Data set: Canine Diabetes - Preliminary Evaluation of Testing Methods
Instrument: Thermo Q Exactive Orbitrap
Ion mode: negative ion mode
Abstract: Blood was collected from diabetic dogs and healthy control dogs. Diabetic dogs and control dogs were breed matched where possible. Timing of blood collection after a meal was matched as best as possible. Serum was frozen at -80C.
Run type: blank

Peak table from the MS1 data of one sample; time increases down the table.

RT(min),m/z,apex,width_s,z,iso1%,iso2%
5.33,89.075,3.7e4,2,-,-,-
5.34,88.899,3.9e4,3,-,-,-
5.35,302.898,2.2e4,3,-,-,-
5.36,100.988,1.3e5,32,-,-,-
5.36,203.983,2.3e4,13,-,-,-
5.37,246.945,2.8e4,7,-,-,-
5.37,180.881,2.1e4,2,-,-,-
5.38,78.959,2.5e4,4,-,-,-
5.39,230.976,2.7e4,4,-,-,-
5.39,128.035,2.3e4,4,-,-,-
5.40,118.992,2.4e4,12,-,-,-
5.41,89.075,4.5e4,3,-,-,-
5.42,88.899,5.6e4,2,-,-,-
5.42,91.026,3.1e4,12,-,-,-
5.43,229.963,2.1e4,1,-,-,-
5.44,180.999,3.3e4,48,-,-,-
5.44,144.945,2.5e4,5,-,-,-
5.44,90.980,3.2e4,6,-,-,-
5.44,195.811,2.2e4,2,-,-,-
5.45,90.981,3.3e4,5,-,-,-
5.45,340.937,2.5e4,2,-,-,-
5.45,252.907,2.3e4,2,-,-,-
5.45,244.929,2.2e4,1,-,-,-
5.45,308.915,2.1e4,2,-,-,-
5.48,99.008,2.8e4,2,-,-,-
5.49,146.009,2.1e4,1,-,-,-
5.50,90.980,3.6e4,14,-,-,-
5.51,256.900,2.6e4,2,-,-,-
5.52,238.892,3.5e4,12,-,-,-
5.52,89.075,6.8e4,5,-,-,-
5.54,89.077,4.4e4,1,-,-,-
5.54,257.819,2.4e4,2,-,-,-
5.54,88.899,6.7e4,3,-,-,-
5.55,290.948,2.9e4,7,-,-,-
5.55,246.970,4.3e4,58,-,-,-
5.55,179.987,2.3e4,1,-,-,-
5.56,142.975,2.5e4,2,-,-,-
5.56,263.939,3.1e4,2,-,-,-
5.57,93.008,1.1e5,39,-,-,-
5.57,255.822,2.1e4,3,-,-,-
5.59,197.808,2.5e4,4,-,-,-
5.60,89.075,4.9e4,2,-,-,-
5.60,88.899,4.6e4,2,-,-,-
5.61,120.002,2.8e4,8,-,-,-
5.62,258.915,2.6e4,2,-,-,-
5.62,88.901,2.5e4,2,-,-,-
5.63,229.916,2.1e4,2,-,-,-
5.67,88.899,3.5e4,1,-,-,-
5.70,89.075,4.1e4,2,-,-,-
5.70,78.959,2.4e4,8,-,-,-
5.78,89.075,4.6e4,2,-,-,-
5.78,90.981,3.8e4,3,-,-,-
5.79,252.907,2.4e4,4,-,-,-
5.80,91.026,3.3e4,21,-,-,-
5.82,88.899,3.7e4,4,-,-,-
5.83,219.949,2.3e4,4,-,-,-
5.85,92.025,8.7e4,7,-,-,-
5.86,162.004,2.1e4,3,-,-,-
5.87,92.025,9.5e4,1,-,-,-
5.87,100.988,7.9e4,6,-,-,-
5.88,149.009,5.2e4,45,-,-,-
5.90,231.955,4.0e4,55,-,-,-
5.90,90.980,3.4e4,7,-,-,-
5.90,118.966,2.3e4,1,-,-,-
5.90,89.075,4.2e4,4,-,-,-
5.91,258.915,2.2e4,6,-,-,-
5.92,197.808,2.9e4,3,-,-,-
5.92,255.822,2.6e4,2,-,-,-
5.92,92.025,1.2e5,4,-,-,-
5.92,195.811,2.3e4,4,-,-,-
5.92,174.004,4.5e4,42,-,-,-
5.94,88.899,3.8e4,5,-,-,-
5.95,91.027,3.0e4,8,-,-,-
5.96,89.077,2.6e4,2,-,-,-
5.96,189.999,5.8e4,46,-,-,-
5.97,73.996,2.4e4,3,-,-,-
5.97,92.025,1.2e5,3,-,-,-
5.98,103.999,2.4e4,4,-,-,-
5.99,92.025,1.3e5,1,-,-,-
6.00,115.999,5.9e4,59,-,-,-
6.00,127.999,4.9e4,41,-,-,-
6.00,90.980,3.5e4,9,-,-,-
6.02,89.076,3.1e4,2,-,-,-
6.03,92.025,1.4e5,2,-,-,-
6.04,155.010,6.0e4,45,-,-,-
6.04,184.970,3.2e4,25,-,-,-
6.04,143.010,2.3e4,2,-,-,-
6.05,89.075,2.6e4,1,-,-,-
6.07,204.015,2.2e4,22,-,-,-
6.08,148.025,1.0e5,55,-,-,-
6.08,90.981,3.0e4,3,-,-,-
6.09,98.024,1.5e5,25,-,-,-
6.11,92.928,2.7e4,14,-,-,-
6.11,146.046,2.1e4,1,-,-,-
6.11,101.007,5.4e4,58,-,-,-
6.12,201.015,5.6e4,45,-,-,-
6.13,89.075,3.7e4,2,-,-,-
6.13,88.899,2.6e4,2,-,-,-
6.13,88.901,2.7e4,1,-,-,-
6.13,246.970,2.2e4,4,-,-,-
6.14,88.967,1.3e5,2,-,-,-
6.14,99.020,9.9e4,13,-,-,-
6.14,96.009,6.9e4,16,-,-,-
6.14,211.981,4.0e4,48,-,-,-
6.16,286.933,3.1e4,65,-,-,-
6.16,308.915,2.3e4,6,-,-,-
6.17,124.004,2.1e4,4,-,-,-
6.19,86.007,4.1e4,46,-,-,-
6.19,93.007,1.1e5,49,-,-,-
6.19,146.010,8.3e4,53,-,-,-
6.19,173.020,2.4e4,24,-,-,-
6.19,142.015,7.3e4,62,-,-,-
6.21,90.980,3.9e4,8,-,-,-
6.21,115.015,5.9e4,127,-,-,-
6.21,94.995,2.6e4,171,-,-,-
6.22,131.018,2.0e4,29,-,-,-
6.23,89.075,2.6e4,1,-,-,-
6.24,305.941,2.4e4,14,-,-,-
6.25,158.009,6.8e4,45,-,-,-
6.26,103.015,1.2e5,98,-,-,-
6.26,112.004,1.2e5,59,-,-,-
6.26,139.015,5.9e4,56,-,-,-
6.26,160.025,3.8e4,52,-,-,-
6.26,185.020,3.1e4,36,-,-,-
6.27,97.004,5.7e4,105,-,-,-
6.27,231.026,3.7e4,42,-,-,-
6.29,132.030,1.4e5,80,-,-,-
6.29,99.020,1.2e5,9,-,-,-
6.35,302.898,3.2e4,11,-,-,-
6.36,117.019,4.1e4,90,-,-,-
6.38,88.965,1.2e5,13,-,-,-
6.38,199.981,4.6e4,79,-,-,-
6.40,215.031,3.0e4,47,-,-,-
6.40,89.075,2.6e4,2,-,-,-
6.43,100.040,3.5e4,68,-,-,-
6.43,91.029,2.3e4,9,-,-,-
6.43,99.008,3.3e4,222,-,-,-
6.44,187.036,7.1e4,55,-,-,-
6.44,86.024,5.5e4,88,-,-,-
6.44,128.010,2.1e4,161,-,-,-
6.45,138.031,7.6e4,76,-,-,-
6.45,144.030,6.4e4,77,-,-,-
6.47,89.075,2.3e4,2,-,-,-
6.47,226.047,2.8e4,47,-,-,-
6.48,169.025,9.0e4,59,-,-,-
6.48,99.020,1.3e5,7,-,-,-
6.50,171.041,8.4e4,69,-,-,-
6.50,74.024,2.3e4,66,-,-,-
6.50,91.030,2.1e4,4,-,-,-
6.50,124.004,2.3e4,29,-,-,-
6.52,126.020,6.4e4,71,-,-,-
6.52,146.046,2.3e4,59,-,-,-
6.54,257.819,2.3e4,3,-,-,-
6.55,89.075,2.0e4,3,-,-,-
6.55,102.019,1.0e5,84,-,-,-
6.55,242.042,3.6e4,62,-,-,-
6.56,97.040,5.7e4,25,-,-,-
6.56,99.020,1.3e5,5,-,-,-
6.58,99.020,1.2e5,2,-,-,-
6.61,95.025,5.4e4,29,-,-,-
6.62,109.004,2.3e4,49,-,-,-
6.64,127.999,2.0e4,2,-,-,-
6.65,142.975,2.2e4,118,-,-,-
6.65,150.983,2.1e4,9,-,-,-
6.66,88.966,7.8e4,5,-,-,-
6.66,127.999,2.2e4,5,-,-,-
6.68,99.020,1.3e5,6,-,-,-
6.69,157.025,1.1e5,78,-,-,-
6.69,261.951,2.3e4,33,-,-,-
6.70,126.905,2.1e4,23,-,-,-
6.70,89.075,2.1e4,2,-,-,-
6.71,99.020,1.2e5,3,-,-,-
6.72,92.974,4.6e4,9,-,-,-
6.73,93.007,1.0e5,15,-,-,-
6.74,105.019,2.7e4,7,-,-,-
6.74,90.981,3.8e4,3,-,-,-
6.76,217.962,2.5e4,71,-,-,-
6.79,96.009,9.3e4,39,-,-,-
6.79,137.036,8.8e4,91,-,-,-
6.79,95.025,5.9e4,2,-,-,-
6.79,87.020,2.2e4,99,-,-,-
6.79,84.990,1.3e5,3,-,-,-
6.79,91.029,2.9e4,29,-,-,-
6.79,154.026,2.2e4,36,-,-,-
6.80,145.025,3.3e4,66,-,-,-
6.80,173.057,2.1e4,29,-,-,-
6.81,89.010,7.2e4,7,-,-,-
6.82,96.009,7.8e4,7,-,-,-
6.83,93.007,9.7e4,11,-,-,-
6.86,92.974,4.5e4,3,-,-,-
6.86,84.990,1.3e5,9,-,-,-
6.88,210.052,2.6e4,51,-,-,-
6.88,127.015,1.1e5,398,-,-,-
6.88,108.020,7.3e4,89,-,-,-
6.88,143.046,5.7e4,86,-,-,-
6.89,99.020,1.2e5,16,-,-,-
6.89,183.041,2.8e4,63,-,-,-
6.89,170.833,2.8e4,99,-,-,-
6.91,152.046,1.4e5,89,-,-,-
6.91,129.031,8.3e4,92,-,-,-
6.91,159.041,3.7e4,51,-,-,-
6.91,135.020,3.3e4,87,-,-,-
6.91,184.036,2.2e4,55,-,-,-
6.91,123.020,1.0e5,91,-,-,-
6.91,153.030,7.3e4,73,-,-,-
6.91,97.040,7.3e4,25,-,-,-
6.91,95.025,6.0e4,17,-,-,-
6.92,131.046,2.7e4,48,-,-,-
6.93,155.991,6.0e4,106,-,-,-
6.93,112.015,2.7e4,89,-,-,-
6.95,111.020,1.2e5,97,-,-,-
6.95,96.009,7.7e4,38,-,-,-
6.95,167.046,2.1e4,31,-,-,-
6.96,116.035,9.1e4,115,-,-,-
6.97,178.977,7.4e4,121,-,-,-
6.98,96.960,7.9e4,114,-,-,-
6.98,139.051,2.8e4,45,-,-,-
6.99,198.052,3.1e4,45,-,-,-
6.99,128.035,5.0e4,119,-,-,-
7.03,182.057,3.7e4,68,-,-,-
7.04,126.031,4.9e4,87,-,-,-
7.04,194.057,3.2e4,60,-,-,-
7.06,127.051,8.0e4,91,-,-,-
7.06,120.020,2.7e4,38,-,-,-
7.07,129.056,3.2e4,47,-,-,-
7.07,117.056,2.3e4,63,-,-,-
7.09,156.041,3.6e4,73,-,-,-
7.10,93.007,1.1e5,10,-,-,-
7.11,99.020,1.1e5,2,-,-,-
7.13,107.025,1.1e5,89,1,4,-
7.13,97.040,6.6e4,20,-,-,-
7.13,95.025,6.2e4,21,-,-,-
7.13,88.965,4.7e4,13,-,-,-
7.13,166.062,4.0e4,72,-,-,-
7.13,82.029,3.0e4,74,-,-,-
7.13,110.025,5.2e4,99,-,-,-
7.13,179.057,2.9e4,68,-,-,-
7.14,155.046,6.5e4,81,-,-,-
7.14,180.041,5.9e4,74,-,-,-
7.14,98.036,2.1e4,46,-,-,-
7.14,237.063,2.1e4,9,-,-,-
7.15,140.047,6.9e4,83,-,-,-
7.15,148.052,4.9e4,76,-,-,-
7.15,168.041,4.5e4,67,-,-,-
7.15,150.031,3.4e4,73,-,-,-
7.15,91.030,3.3e4,17,-,-,-
7.15,113.035,1.4e5,95,-,-,-
7.15,99.020,1.3e5,5,-,-,-
7.15,121.041,4.4e4,74,-,-,-
7.15,131.036,3.2e4,118,-,-,-
7.15,170.057,2.9e4,68,-,-,-
7.15,161.046,2.5e4,74,-,-,-
7.16,89.010,4.4e4,6,-,-,-
7.17,175.062,2.7e4,72,-,-,-
7.17,176.046,2.2e4,52,-,-,-
7.18,199.007,3.1e4,26,-,-,-
7.18,119.025,4.4e4,102,-,-,-
7.20,154.062,2.9e4,83,-,-,-
7.21,90.981,3.5e4,2,-,-,-
7.23,164.836,1.1e5,157,-,-,-
7.23,219.087,4.0e4,3,-,-,-
7.23,164.047,5.7e4,77,-,-,-
7.23,191.057,2.2e4,17,-,-,-
7.24,99.020,9.8e4,11,-,-,-
7.26,90.980,3.9e4,7,-,-,-
7.28,92.928,5.5e4,50,-,-,-
7.31,123.902,1.3e5,17,-,-,-
7.31,116.934,2.4e4,18,-,-,-
7.32,125.900,8.2e4,17,-,-,-
7.32,180.923,3.6e4,16,-,-,-
7.32,158.847,2.8e4,138,-,-,-
7.32,138.860,2.5e4,9,-,-,-
7.34,114.936,4.5e4,17,-,-,-
7.34,182.921,2.4e4,16,-,-,-
7.34,123.056,2.3e4,81,-,-,-
7.35,112.040,2.3e4,77,-,-,-
7.35,91.029,3.0e4,12,-,-,-
7.36,109.041,1.2e5,105,-,-,-
7.36,124.052,6.5e4,92,-,-,-
7.36,136.052,8.5e4,93,-,-,-
7.37,124.028,3.5e4,65,-,-,-
7.37,88.966,3.0e4,5,-,-,-
7.38,122.036,1.4e5,92,-,-,-
7.38,134.036,6.0e4,89,-,-,-
7.38,90.980,3.6e4,7,-,-,-
7.39,93.007,1.0e5,16,-,-,-
7.39,97.040,5.8e4,9,-,-,-
7.40,99.020,9.3e4,3,-,-,-
7.40,150.067,2.0e4,72,-,-,-
7.46,95.025,5.2e4,3,-,-,-
7.46,99.020,9.2e4,24,-,-,-
7.47,88.965,2.8e4,12,-,-,-
7.48,93.007,1.0e5,12,-,-,-
7.49,97.040,5.4e4,38,-,-,-
7.50,230.956,4.2e4,151,-,-,-
7.51,226.927,3.6e4,190,-,-,-
7.52,149.047,2.2e4,46,-,-,-
7.53,95.025,4.9e4,3,-,-,-
7.55,96.009,4.8e4,2,-,-,-
7.57,91.029,2.7e4,8,-,-,-
7.59,96.009,5.8e4,3,-,-,-
7.61,163.062,3.8e4,75,-,-,-
7.62,91.029,2.7e4,11,-,-,-
7.64,92.974,4.7e4,27,-,-,-
7.64,110.036,5.2e4,117,-,-,-
7.64,95.025,4.8e4,3,-,-,-
7.65,96.009,5.2e4,23,-,-,-
7.65,90.980,4.1e4,54,-,-,-
7.65,107.036,3.4e4,102,-,-,-
7.66,94.925,4.4e4,64,-,-,-
7.67,164.957,1.1e5,294,-,-,-
7.67,95.025,5.1e4,2,-,-,-
7.68,92.928,6.3e4,26,-,-,-
7.69,132.057,2.2e4,62,-,-,-
7.70,95.025,4.5e4,24,-,-,-
7.71,93.007,1.1e5,21,-,-,-
7.73,94.925,4.6e4,12,-,-,-
7.74,92.928,5.9e4,3,-,-,-
7.79,121.052,2.1e4,69,-,-,-
7.80,72.992,9.8e4,7,-,-,-
7.85,92.928,6.6e4,7,-,-,-
7.86,156.895,3.7e4,228,-,-,-
7.86,201.077,2.3e4,13,-,-,-
7.86,154.928,3.0e4,189,-,-,-
7.87,78.958,2.8e4,139,-,-,-
7.92,94.925,4.8e4,3,-,-,-
7.92,137.024,2.4e4,10,-,-,-
7.93,92.928,6.2e4,2,-,-,-
7.95,72.992,7.8e4,4,-,-,-
7.95,92.928,6.6e4,4,-,-,-
7.96,118.041,2.1e4,95,-,-,-
7.97,349.069,3.5e4,3,-,-,-
7.97,359.098,2.8e4,3,1,11,-
8.00,93.007,1.0e5,9,-,-,-
8.00,91.030,2.4e4,17,-,-,-
8.03,154.974,6.1e4,212,-,-,-
8.03,92.974,4.0e4,3,-,-,-
8.05,96.009,3.6e4,4,-,-,-
8.06,72.992,6.6e4,9,-,-,-
8.06,92.974,4.3e4,7,-,-,-
8.06,94.925,4.1e4,3,-,-,-
8.09,131.071,5.3e4,45,-,-,-
8.09,96.009,3.5e4,55,-,-,-
8.11,203.093,2.7e4,4,-,-,-
8.12,92.928,6.5e4,5,-,-,-
8.12,300.902,3.3e4,226,-,-,-
8.12,94.925,4.7e4,3,-,-,-
8.14,93.007,1.0e5,5,-,-,-
8.15,92.928,6.3e4,6,-,-,-
8.16,145.087,5.6e4,14,-,-,-
8.17,95.025,3.4e4,13,-,-,-
8.22,92.974,4.1e4,6,-,-,-
8.22,98.024,8.1e4,3,-,-,-
8.22,94.925,4.8e4,9,-,-,-
8.23,186.113,8.0e4,2,1,12,-
8.24,72.993,5.2e4,16,-,-,-
8.25,75.008,6.1e4,185,-,-,-
8.25,93.007,1.0e5,2,-,-,-
8.27,92.928,6.3e4,3,-,-,-
8.28,93.007,1.1e5,2,-,-,-
8.29,98.024,7.9e4,5,-,-,-
8.31,90.980,4.5e4,65,-,-,-
8.32,93.007,9.9e4,2,-,-,-
8.33,92.928,6.4e4,3,-,-,-
8.34,247.119,6.7e4,3,1,12,-
8.34,94.925,4.3e4,2,-,-,-
8.35,95.025,3.0e4,5,-,-,-
8.35,91.029,2.6e4,5,-,-,-
8.35,304.914,1.1e5,251,-,-,-
8.36,130.966,2.5e4,232,-,-,-
8.39,95.025,3.0e4,32,-,-,-
8.40,92.928,6.7e4,3,-,-,-
8.40,94.925,4.6e4,5,-,-,-
8.42,78.958,2.2e4,7,-,-,-
8.43,92.974,4.1e4,15,-,-,-
8.45,187.098,4.2e4,8,-,-,-
8.45,91.029,2.1e4,5,-,-,-
8.46,93.007,1.1e5,9,-,-,-
8.47,294.885,2.4e4,192,-,-,-
8.49,90.981,3.1e4,3,-,-,-
8.49,92.928,6.5e4,6,-,-,-
8.49,481.265,3.4e4,3,1,27,-
8.51,91.026,4.4e4,82,-,-,-
8.51,98.024,8.2e4,14,-,-,-
8.52,93.007,1.0e5,3,-,-,-
8.52,94.925,4.9e4,7,-,-,-
8.52,148.950,2.2e4,209,-,-,-
8.54,361.223,8.4e4,5,1,27,-
8.56,121.030,1.3e5,23,1,4,-
8.56,257.034,3.7e4,3,-,-,-
8.56,130.984,2.4e4,248,1,15,-
8.56,195.064,1.4e5,3,1,8,-
8.56,92.928,6.8e4,3,-,-,-
8.57,263.051,2.1e4,3,-,-,-
8.58,88.004,1.4e5,4,-,-,-
8.58,98.024,7.2e4,3,-,-,-
8.58,175.097,8.0e4,12,-,-,-
8.59,92.927,6.9e4,1,-,-,-
8.59,154.899,5.1e4,237,-,-,-
8.61,93.007,1.1e5,11,-,-,-
